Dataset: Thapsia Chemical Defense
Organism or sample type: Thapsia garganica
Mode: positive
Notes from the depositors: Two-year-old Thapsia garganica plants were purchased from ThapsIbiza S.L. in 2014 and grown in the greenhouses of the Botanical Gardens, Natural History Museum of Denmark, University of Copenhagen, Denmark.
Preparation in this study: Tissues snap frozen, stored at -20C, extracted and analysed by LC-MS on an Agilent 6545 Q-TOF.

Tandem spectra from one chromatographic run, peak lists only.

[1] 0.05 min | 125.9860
mz = 40.9696 41.0012 55.9323
Relative intensity = 999 40 110

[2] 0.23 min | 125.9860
mz = 40.9697 55.9338 63.0209 84.9594 85.0166
Relative intensity = 161 119 98 999 58

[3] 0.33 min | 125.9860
mz = 40.9686 40.9927 41.0024 71.9507 71.9693
Relative intensity = 999 33 45 358 72

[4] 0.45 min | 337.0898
mz = 319.0485 337.0874
Relative intensity = 25 999

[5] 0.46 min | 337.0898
mz = 58.3638 177.7048 184.9952 226.6037 246.1467 258.0063
Relative intensity = 75 476 192 237 999 133

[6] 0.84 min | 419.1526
mz = 91.0528 112.9680 128.0701 143.0155 143.0808 163.0391 223.0121 239.0766 357.1518 359.1328
Relative intensity = 522 715 999 903 527 664 577 333 517 380

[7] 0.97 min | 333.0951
mz = 101.0597 116.0705 130.0861 133.0993 222.0744 287.1352 296.9604 305.1161 315.1849 333.0939
Relative intensity = 40 49 88 35 48 42 47 46 48 999

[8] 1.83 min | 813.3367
mz = 197.1322 241.1223 255.1381 269.1173 283.1330 285.1488 301.1440 315.1591 329.1388 357.1335
Relative intensity = 75 181 75 97 999 247 175 68 132 94

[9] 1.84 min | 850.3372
mz = 385.1623 399.1778 400.1815 429.1529 430.1558 443.1680 444.1718 445.1265 445.1726 850.3350
Relative intensity = 40 45 33 913 901 888 999 120 34 978

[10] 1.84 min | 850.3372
mz = 339.1564 385.1624 386.1658 399.1779 400.1816 429.1523 430.1559 443.1679 444.1710
Relative intensity = 46 999 846 939 803 173 166 171 159

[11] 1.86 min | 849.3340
mz = 385.1620 399.1772 429.1520 430.1548 443.1676 444.1712 849.3300
Relative intensity = 38 40 988 30 999 34 530

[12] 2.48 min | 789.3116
mz = 357.1675 367.1517 385.1626 401.1574 429.1523 430.1550 745.3191 789.3096
Relative intensity = 207 63 340 643 999 39 58 784

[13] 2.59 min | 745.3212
mz = 339.1570 341.1724 357.1674 385.1624 401.1578 701.3299 745.3192
Relative intensity = 42 247 274 999 705 47 636

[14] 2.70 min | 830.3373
mz = 385.1618 410.1577 424.1735 425.1767 429.1514 442.1837 786.3463 830.3361
Relative intensity = 100 55 999 32 261 289 38 490

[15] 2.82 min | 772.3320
mz = 341.1722 366.1681 367.1704 384.1779 385.1616 386.1661 410.1573 428.1681 429.1521 772.3294
Relative intensity = 42 999 35 150 631 37 625 283 779 926

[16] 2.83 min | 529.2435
mz = 83.0094 123.0410 129.0692 141.0690 142.0773 157.1011 157.1627 158.1039 249.0876
Relative intensity = 110 183 40 37 365 999 38 40 49

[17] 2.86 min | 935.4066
mz = 123.0413 339.1572 367.1516 427.1728 429.1529 529.2419 530.2448 935.4049
Relative intensity = 33 204 65 32 136 999 40 123

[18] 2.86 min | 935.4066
mz = 83.0100 83.0490 123.0413 157.1011 179.0833 249.0887 267.0994 329.0998 339.1573 429.1530
Relative intensity = 140 90 999 170 208 638 93 121 157 110

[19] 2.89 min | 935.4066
mz = 123.0414 339.1570 367.1514 427.1731 429.1519 529.2411 530.2437 935.4033
Relative intensity = 41 157 67 35 150 999 42 114

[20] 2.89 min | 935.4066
mz = 123.0416 179.0827 249.0884 267.0992 279.1353 339.1569 367.1516 427.1731 429.1519 529.2414
Relative intensity = 321 55 214 122 68 999 206 75 334 552

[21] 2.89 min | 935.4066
mz = 83.0098 83.0491 123.0413 157.1013 179.0827 249.0888 291.1222 329.0990 339.1565 429.1519
Relative intensity = 181 89 999 153 203 500 67 104 144 110

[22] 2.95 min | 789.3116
mz = 367.1519 385.1604 401.1577 427.1657 429.1502 445.1472 745.3165 789.3100
Relative intensity = 8 22 126 6 26 16 6 999

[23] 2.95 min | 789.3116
mz = 357.1664 367.1519 385.1631 401.1574 429.1516 445.1479 745.3212 789.3101
Relative intensity = 58 42 124 999 221 113 31 954

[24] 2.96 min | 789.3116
mz = 357.1667 367.1512 385.1617 401.1572 402.1624 429.1525 445.1467
Relative intensity = 110 52 289 999 36 57 66

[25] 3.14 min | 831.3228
mz = 367.1521 381.1670 385.1616 399.1773 429.1517 430.1534 443.1678 787.3289 831.3192
Relative intensity = 63 242 217 272 999 38 494 69 429

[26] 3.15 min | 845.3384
mz = 381.1663 399.1777 443.1670 801.3438 845.3345
Relative intensity = 175 276 999 46 293

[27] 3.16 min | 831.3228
mz = 367.1512 381.1674 385.1627 399.1781 429.1521 430.1553 443.1679 787.3312 831.3206
Relative intensity = 47 240 234 233 999 41 639 69 542

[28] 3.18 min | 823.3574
mz = 257.1531 285.1486 311.1281 315.1591 343.1537 371.1491 375.1807 403.1752 529.2034 823.3530
Relative intensity = 129 637 218 246 348 536 919 596 164 999

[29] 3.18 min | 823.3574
mz = 257.1534 283.1328 285.1488 297.1483 311.1278 315.1590 343.1543 371.1488 375.1805 529.2036
Relative intensity = 237 286 828 310 523 331 434 755 999 153

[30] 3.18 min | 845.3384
mz = 381.1672 399.1776 443.1678 444.1717 801.3450 845.3344
Relative intensity = 204 307 999 44 38 340

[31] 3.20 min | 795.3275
mz = 269.1169 283.1324 285.1486 301.1434 311.1277 315.1589 329.1386 357.1331 361.1643 389.1594
Relative intensity = 77 681 157 193 138 273 167 999 61 71

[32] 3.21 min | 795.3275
mz = 209.0957 223.1113 241.1218 255.1376 269.1166 283.1325 285.1485 315.1223 329.1383 357.1333
Relative intensity = 124 122 221 192 398 999 172 114 171 181

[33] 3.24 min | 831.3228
mz = 367.1517 381.1678 385.1631 399.1771 429.1525 429.2574 430.1547 443.1677 787.3314 831.3198
Relative intensity = 83 157 246 220 999 31 49 614 50 637

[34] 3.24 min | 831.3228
mz = 339.1579 341.1725 367.1520 381.1672 385.1624 386.1646 399.1777 400.1820 429.1515 443.1667
Relative intensity = 49 33 50 127 999 60 807 37 271 84

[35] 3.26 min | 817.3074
mz = 367.1520 385.1623 429.1530 430.1552 773.3141 817.3042
Relative intensity = 128 367 999 34 50 547

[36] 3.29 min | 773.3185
mz = 341.1728 367.1514 385.1625 429.1521 773.3157
Relative intensity = 144 70 999 707 447

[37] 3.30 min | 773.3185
mz = 297.1820 341.1727 367.1520 385.1630 386.1667 429.1529
Relative intensity = 35 585 75 999 32 104

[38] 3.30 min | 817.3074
mz = 367.1518 385.1625 429.1522 430.1572 817.3051
Relative intensity = 132 324 999 40 420

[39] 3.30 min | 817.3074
mz = 367.1519 385.1628 386.1666 429.1526
Relative intensity = 121 999 66 215

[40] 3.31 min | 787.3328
mz = 341.1728 381.1678 385.1625 399.1779 443.1685 787.3304
Relative intensity = 170 165 999 254 518 436

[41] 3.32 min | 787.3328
mz = 295.1671 297.1816 339.1568 341.1728 342.1750 381.1666 385.1621 399.1783 400.1823 443.1672
Relative intensity = 38 74 51 935 34 114 236 999 38 118

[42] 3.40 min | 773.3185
mz = 297.1823 341.1732 342.1754 367.1518 385.1630 386.1661 429.1532
Relative intensity = 58 999 32 65 984 39 476

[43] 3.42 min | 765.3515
mz = 239.1429 271.1693 285.1488 299.1641 311.1281 313.1440 315.1595 343.1541 371.1495 375.1805
Relative intensity = 134 999 300 108 178 662 101 136 232 252

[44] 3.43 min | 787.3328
mz = 341.1720 381.1673 385.1624 386.1658 399.1779 443.1681 743.3403 787.3300
Relative intensity = 126 104 999 35 166 379 37 727

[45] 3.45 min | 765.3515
mz = 271.1691 285.1479 313.1430 317.1737 343.1531 345.1689 371.1481 375.1792 403.1743 765.3471
Relative intensity = 737 256 464 174 161 398 216 315 199 999

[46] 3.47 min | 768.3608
mz = 271.1694 283.1330 313.1438 317.1754 345.1701 357.1341 361.1645 389.1601 751.3338 768.3596
Relative intensity = 217 87 151 111 206 236 62 211 999 120

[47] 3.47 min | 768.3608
mz = 271.1697 283.1333 285.1487 301.1436 313.1441 315.1597 317.1752 345.1697 357.1344 389.1602
Relative intensity = 999 371 208 138 780 182 185 215 766 160

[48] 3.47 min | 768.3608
mz = 197.1325 211.1475 225.1271 239.1432 269.1177 271.1693 283.1332 285.1488 313.1436 357.1329
Relative intensity = 401 585 297 735 488 999 965 726 725 308

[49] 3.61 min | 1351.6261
mz = 341.1726 385.1625 641.3450 685.3354 729.3251 730.3278
Relative intensity = 263 990 39 93 999 53

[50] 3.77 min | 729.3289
mz = 341.1725 385.1619 386.1658 685.3309 729.3245
Relative intensity = 243 999 42 35 806

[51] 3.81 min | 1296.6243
mz = 383.1486 483.2014 499.2283 559.2528 599.2820 600.2861 659.3033 659.4319 660.3062
Relative intensity = 32 46 91 53 99 106 999 35 892

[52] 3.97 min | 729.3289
mz = 341.1724 367.1515 385.1625 385.2604 386.1670 729.3246
Relative intensity = 207 96 999 31 48 200

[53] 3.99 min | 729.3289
mz = 341.1714 367.1526 385.1625 386.1660 729.3259
Relative intensity = 163 35 999 35 362

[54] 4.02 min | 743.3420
mz = 341.1720 381.1677 385.1618 386.1670 399.1779 743.3408
Relative intensity = 45 126 557 22 22 999

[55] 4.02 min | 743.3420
mz = 270.2791 297.1812 321.1454 341.1723 342.1753 381.1661 385.1614 399.1763
Relative intensity = 49 77 56 999 80 147 269 147

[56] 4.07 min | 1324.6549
mz = 673.3212 674.3240 674.4441 675.3290 1324.6552
Relative intensity = 728 723 25 35 999

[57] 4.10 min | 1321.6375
mz = 668.3610 669.3668 670.3083 670.3712 671.3044 672.3048 673.3197 674.3229 1321.6348
Relative intensity = 33 67 40 54 759 36 939 40 999

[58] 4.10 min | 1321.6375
mz = 231.1019 337.1768 511.2316 513.2460 611.2830 613.2995 671.3049 672.3049 673.3204 674.3220
Relative intensity = 40 64 55 73 83 100 663 39 999 44

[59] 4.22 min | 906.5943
mz = 143.0859 231.1025 259.0963 347.1498 447.2010 491.2653 492.2668 551.2871 552.2877 591.3167
Relative intensity = 50 33 73 49 110 999 49 894 33 145

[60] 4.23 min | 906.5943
mz = 143.0855 217.0854 231.1015 259.0967 277.1071 319.1544 347.1497 365.1591 491.2651 551.2853
Relative intensity = 178 108 173 210 223 185 196 119 999 163
